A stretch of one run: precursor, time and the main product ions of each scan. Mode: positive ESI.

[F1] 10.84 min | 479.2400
Tall (above 40% of base peak): 156.0549,318.1621,367.1385. Medium (10-40%): 157.0667,183.0903,205.0301,317.1535,318.1777,367.1640. Short (below 10%): 151.0728,157.0582,301.1728,307.1255,307.8119,319.1566,319.1712,341.0124,366.1215,368.1552.

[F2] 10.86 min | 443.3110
Tall (above 40% of base peak): 80.9470,197.8947,213.9802,255.0734,342.1905,363.0516,386.1873,387.0915.

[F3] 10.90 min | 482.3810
Tall (above 40% of base peak): 133.0860. Medium (10-40%): 89.0614,89.0659,123.0132,133.1000,177.1221,195.1317,283.1805,284.1876,319.1833,370.1375,441.3008. Short (below 10%): 157.0656,158.0564,177.1091,206.0350,238.9398,239.1487,275.9588,277.1003,283.1713,283.2677,301.2841,315.1232,367.7841,371.1458,394.0689,442.3133.

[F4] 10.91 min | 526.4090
Tall (above 40% of base peak): 89.0610,133.0873. Medium (10-40%): 134.0914,177.1074,177.1141,283.1710,327.1919,327.2061. Short (below 10%): 81.0691,117.8941,135.8350,220.9811,221.1328,239.1486,262.9207,281.1646,282.2440,328.2039,341.2095,345.9413,436.2617,442.1879,444.9648,481.2700,500.3051.

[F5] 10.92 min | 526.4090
Tall (above 40% of base peak): 89.0629,133.0863,327.2070. Medium (10-40%): 134.0886,151.1107,177.1200,178.1144,235.1418,283.1823,377.9466. Short (below 10%): 131.0710,134.0825,140.0715,195.1219,221.1306,265.1716,281.2471,283.1660,293.0096,306.9294,323.8542,327.1717,328.1968,328.2071,330.0970,404.8114,412.2708,485.2492.

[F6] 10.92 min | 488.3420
Tall (above 40% of base peak): 144.0793,195.9992,344.1382,381.3449,443.9690.

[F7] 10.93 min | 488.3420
Tall (above 40% of base peak): 105.0005,158.9717,218.0316,235.1723,318.8055,393.7548,406.8303,425.8330,454.2888,470.3716.

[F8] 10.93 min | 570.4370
Tall (above 40% of base peak): 133.0863,371.2283. Medium (10-40%): 89.0593,89.0689,177.1113,177.1234,327.2069. Short (below 10%): 89.0490,131.0757,134.0928,146.0661,151.0931,164.9288,221.1433,239.1496,295.0504,300.2142,306.9622,326.8392,355.1971,372.2239,372.2404,384.7779,403.0535,416.7907,466.9471,489.1525,524.7831.

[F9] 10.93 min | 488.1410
Tall (above 40% of base peak): 382.2373,488.1356. Medium (10-40%): 89.0596,226.9459,233.1093,261.1295,301.0728,308.3060,311.8806,353.1384.

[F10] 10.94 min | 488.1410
Tall (above 40% of base peak): 254.2198,271.1152,329.0190,380.8988,442.2972.

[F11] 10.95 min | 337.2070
Tall (above 40% of base peak): 281.0520. Medium (10-40%): 165.1680,177.1345,179.1110,207.1050,210.2219,237.2326,265.0154,265.0245,281.0687. Short (below 10%): 99.0841,107.0438,111.1113,122.0366,164.8746,177.1275,189.1237,207.0932,214.9240,219.1317,251.0873,255.0223,255.1511,264.1600,264.1839,271.1054,282.0529,319.2222.

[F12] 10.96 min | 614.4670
Tall (above 40% of base peak): 133.0849,177.1222,415.2509. Medium (10-40%): 89.0621,133.0953,177.1125,265.1673,386.1862. Short (below 10%): 73.0635,89.0580,131.0745,135.1019,181.9446,219.7510,221.1332,231.0903,239.1486,266.1743,301.0750,316.2337,338.2406,353.2108,371.2286,371.2390,393.7269,416.2521,416.2729,426.1041.

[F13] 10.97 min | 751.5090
Tall (above 40% of base peak): 751.5155. Short (below 10%): 203.0615,389.1078,424.0031,442.0443,451.1370,453.3565,542.3176,606.3305,622.8113,624.7470,640.9942,678.5764,696.7593,715.3129,745.0349.

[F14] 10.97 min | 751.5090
Tall (above 40% of base peak): 751.5179. Medium (10-40%): 437.2300. Short (below 10%): 481.8900,496.1379,579.9239,625.9190,691.9561,693.4795,708.2322,717.2685,719.3231.

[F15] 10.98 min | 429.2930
Tall (above 40% of base peak): 149.1351,176.8591,187.0263,199.1677,223.0342,228.2024,280.7257,291.2307,322.6856,411.1694,421.2005.

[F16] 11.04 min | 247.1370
Tall (above 40% of base peak): 124.0875. Medium (10-40%): 124.0969,125.0874. Short (below 10%): 83.0624,98.9629,107.0676,107.0977,122.1116,127.0548,141.0715,148.0856,149.1418.

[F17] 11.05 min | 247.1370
Tall (above 40% of base peak): 124.0856. Medium (10-40%): 125.0935,148.0901. Short (below 10%): 91.0563,109.1019,122.1007,125.0980,164.9205,174.1324,206.1011.

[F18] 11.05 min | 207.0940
Tall (above 40% of base peak): 84.9617. Medium (10-40%): 83.0639,84.9568,97.9578,98.9587,98.9662,105.0738,124.0880,124.9705,125.0973,148.0850. Short (below 10%): 83.0697,83.9447,84.0449,124.0983,124.1564,124.9607,128.0591,136.0700,148.0924,149.0923,151.1161,165.1154,165.1566.

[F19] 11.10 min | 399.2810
Tall (above 40% of base peak): 109.0674,111.0461,124.1253,196.0438,217.0891,229.9653,236.1062,241.1037,276.9256,287.1115,341.1189,356.3038.

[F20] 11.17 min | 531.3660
Tall (above 40% of base peak): 144.0758,217.0871,270.9302,297.0214,377.0565,399.1430,425.2597,446.2195,449.1755,450.1467,458.4033,458.5566,472.2885,491.2612.

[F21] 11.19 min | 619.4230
Tall (above 40% of base peak): 197.2054,294.0247,539.1400. Medium (10-40%): 164.9156,186.1125,216.0564,378.1573,382.9281,385.2136.

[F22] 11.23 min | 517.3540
Tall (above 40% of base peak): 161.0179,266.0135,436.2874. Medium (10-40%): 90.9802,107.0886,219.0298,288.8254,351.8661,394.9181,500.2820.

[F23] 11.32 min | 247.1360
Tall (above 40% of base peak): 124.0883. Medium (10-40%): 124.0798,148.0988. Short (below 10%): 95.0900,107.0632,148.0881,149.0947,154.1251,165.0239,205.1046.

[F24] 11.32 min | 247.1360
Tall (above 40% of base peak): 124.0865,124.0950. Medium (10-40%): 148.0886. Short (below 10%): 117.0524,118.9659,125.0928,135.1174,141.0103,201.1380.

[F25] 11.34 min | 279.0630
Tall (above 40% of base peak): 201.0477. Medium (10-40%): 202.0506.

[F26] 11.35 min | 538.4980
Tall (above 40% of base peak): 256.2652,309.2777. Medium (10-40%): 133.0914,194.9295,207.0263,256.2512,309.3025,415.8006. Short (below 10%): 89.0598,177.1212,189.0689,216.9118,225.1041,245.0736,257.2670,270.9641,275.2762,279.1500,308.9637,310.2746,321.9921,363.1721,523.7457.

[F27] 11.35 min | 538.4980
Tall (above 40% of base peak): 256.2610,256.2806,257.2634,309.2719,344.8044. Medium (10-40%): 133.0968,158.9623,177.1127,246.9848,251.0874,256.2478,257.1469,269.0454,274.2768,309.2325,310.2784,310.2915,315.0886,327.1711,328.8224,521.5099.

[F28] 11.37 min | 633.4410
Tall (above 40% of base peak): 149.0900,222.1187,491.2032,492.6727,587.1317. Medium (10-40%): 226.1086,401.7608,474.2344.

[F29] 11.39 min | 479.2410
Tall (above 40% of base peak): 156.0603,318.1639. Medium (10-40%): 89.0601,156.0509,157.0598,212.2099,317.1566,319.1717,367.1384. Short (below 10%): 95.0864,133.0406,140.0692,205.0318,206.0322,219.1379,255.0034,281.9463,319.1541,337.0179,406.1860,409.9522,439.1193,450.1798.

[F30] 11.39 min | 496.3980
Tall (above 40% of base peak): 133.0854,283.1833. Medium (10-40%): 89.0630,133.0925,177.1097,177.1185,189.1325,279.1722,283.1656,288.0046. Short (below 10%): 83.0849,89.0529,89.0578,155.1028,171.9759,223.8902,265.1649,268.8841,293.2057,311.8781,386.9639,404.7941,414.9522.

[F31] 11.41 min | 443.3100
Tall (above 40% of base peak): 81.0704,261.1331,271.0982,287.8150,310.0381,399.1658. Medium (10-40%): 201.0258,251.1241,279.0952,342.9373.

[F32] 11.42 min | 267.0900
Tall (above 40% of base peak): 98.9848. Medium (10-40%): 80.9801,98.9943,111.0845,159.1009. Short (below 10%): 80.9706,81.0723,135.0350,170.0747,180.1736,196.0955.

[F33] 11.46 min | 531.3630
Tall (above 40% of base peak): 107.9720,226.9476,229.0495,245.0828,297.0658,351.0769,354.8586,373.8267,405.1374,405.1958,420.9042,500.2750.

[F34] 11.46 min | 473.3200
Tall (above 40% of base peak): 141.0058,256.1014,299.0747,301.0802,373.3241,374.9733,406.1568. Medium (10-40%): 242.8394,259.0953,259.1344,347.1399,409.0634.

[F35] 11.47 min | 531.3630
Tall (above 40% of base peak): 426.0024. Medium (10-40%): 127.0209,170.0648,194.0585,209.0285,259.0454,329.8311,389.1819,395.2297,433.2035,446.2463,458.3943,475.2075,503.3280.

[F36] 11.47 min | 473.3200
Tall (above 40% of base peak): 144.0506,283.0629,322.9746,323.1704,352.1492,373.3107,390.8210,423.8524,455.3290.

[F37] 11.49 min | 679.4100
Tall (above 40% of base peak): 208.8937,238.1836,296.2569,335.0457,489.1302,608.1551,662.4148.

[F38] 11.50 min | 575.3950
Tall (above 40% of base peak): 398.9526,575.4019. Medium (10-40%): 191.0089,239.2352,240.1322,261.1457,278.1818,309.1708,322.3998,333.1987,360.9730,361.0534,439.0376,443.9935,459.0691,460.2692,473.2082.

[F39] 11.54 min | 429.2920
Tall (above 40% of base peak): 255.2451,287.1658,331.1899,376.1812,411.3127,413.3250. Medium (10-40%): 165.8418,187.0292,211.0960,355.1888.

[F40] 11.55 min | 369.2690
Tall (above 40% of base peak): 107.9711,138.9672,151.0011,151.0728,179.0744,192.1443,193.1190,207.1087,227.1316,250.1545,267.1309,291.1873,292.1634,305.8762,329.1490,330.0145,369.2655. Medium (10-40%): 122.0309,164.0690,166.0984,192.1119,228.8730,265.1705,268.1712,295.1463.

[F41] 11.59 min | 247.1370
Tall (above 40% of base peak): 124.0839,124.0916. Medium (10-40%): 148.0856,148.0996,220.1189. Short (below 10%): 67.0501,72.0429,91.0509,93.0672,105.0762,107.0564,116.0485,119.0841,120.0468,125.0825,149.0954,206.1099,215.1195.

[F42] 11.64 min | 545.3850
Tall (above 40% of base peak): 175.0786,219.9090,228.0833,280.2590,292.9465,315.1973,457.2866,481.0653,511.4054,527.3137. Medium (10-40%): 242.9436,376.0700,385.8967.

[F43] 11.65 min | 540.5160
Tall (above 40% of base peak): 256.2666,311.2958. Medium (10-40%): 133.0863,177.1271,274.2837,283.2707,284.2954,377.9098,417.9473. Short (below 10%): 89.0590,101.0592,133.0708,135.1016,141.0705,164.9262,168.9366,183.0639,211.0920,221.0156,239.1350,255.2300,257.2609,299.0880,312.3027,333.7193,361.9127,415.0896,441.8164.

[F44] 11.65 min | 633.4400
Tall (above 40% of base peak): 245.0779,279.0887,301.1204,310.1605. Medium (10-40%): 140.0720,147.0065,244.8808,284.2574,422.1403,424.0484,436.9401,442.9717,503.1042.

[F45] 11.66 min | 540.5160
Tall (above 40% of base peak): 256.2672,311.2915. Medium (10-40%): 133.0823,147.0057,283.2669,284.2671,284.2785,284.2943,312.3008,340.3680,356.1314,495.1210. Short (below 10%): 89.0623,327.2030,441.8048,524.3553.

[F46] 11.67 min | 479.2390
Tall (above 40% of base peak): 156.0531,318.1636,367.1411. Medium (10-40%): 149.0264,156.0589,157.0624,205.0337,205.0434,206.0273,317.1520,319.1599,319.1758,368.1384. Short (below 10%): 80.9467,170.9531,183.0847,193.1141,220.9862,271.1216,317.1616,319.1992,345.0901,366.1177,371.1636,435.2304,454.7061,461.2140,479.2399.

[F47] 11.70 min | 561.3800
Tall (above 40% of base peak): 115.0911,163.0743,224.8873,305.6710,319.1665,353.0312,385.8511,438.8369,439.8043,439.8249,477.1172,480.1384.

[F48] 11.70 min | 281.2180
Tall (above 40% of base peak): 85.0294. Medium (10-40%): 85.0374,203.0507. Short (below 10%): 65.0379,77.0369,81.0677,85.0992,86.0339,93.0719,95.0831,97.0966,99.0489,108.0879,109.1033,113.0604,121.1022,123.0797,123.0937,123.1151,127.0711,134.0922,134.1020,164.1419,174.1229,175.0535,200.2020,211.1367,240.1356.

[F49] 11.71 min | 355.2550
Tall (above 40% of base peak): 255.8764,355.2573. Medium (10-40%): 104.0849,108.0024,119.0865,151.0755,173.0213,181.0579,185.0191,207.9641,210.8741,210.8899,233.1008,243.1058,256.8677,257.0510,337.2312.

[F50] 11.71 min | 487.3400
Tall (above 40% of base peak): 245.0784,247.0593,275.1636,291.8829,361.2109,373.7967,380.9615,402.1877. Medium (10-40%): 149.0918,255.8551,300.1233,304.9846,327.1172,364.8445,368.7944,389.3420,447.2552,485.6534.

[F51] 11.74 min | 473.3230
Tall (above 40% of base peak): 121.0978,226.9523,278.8400,328.1450,357.2038,398.7690,433.1614.

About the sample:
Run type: blank
Study: CoverCrop RootExudates LCMS/MS DDA
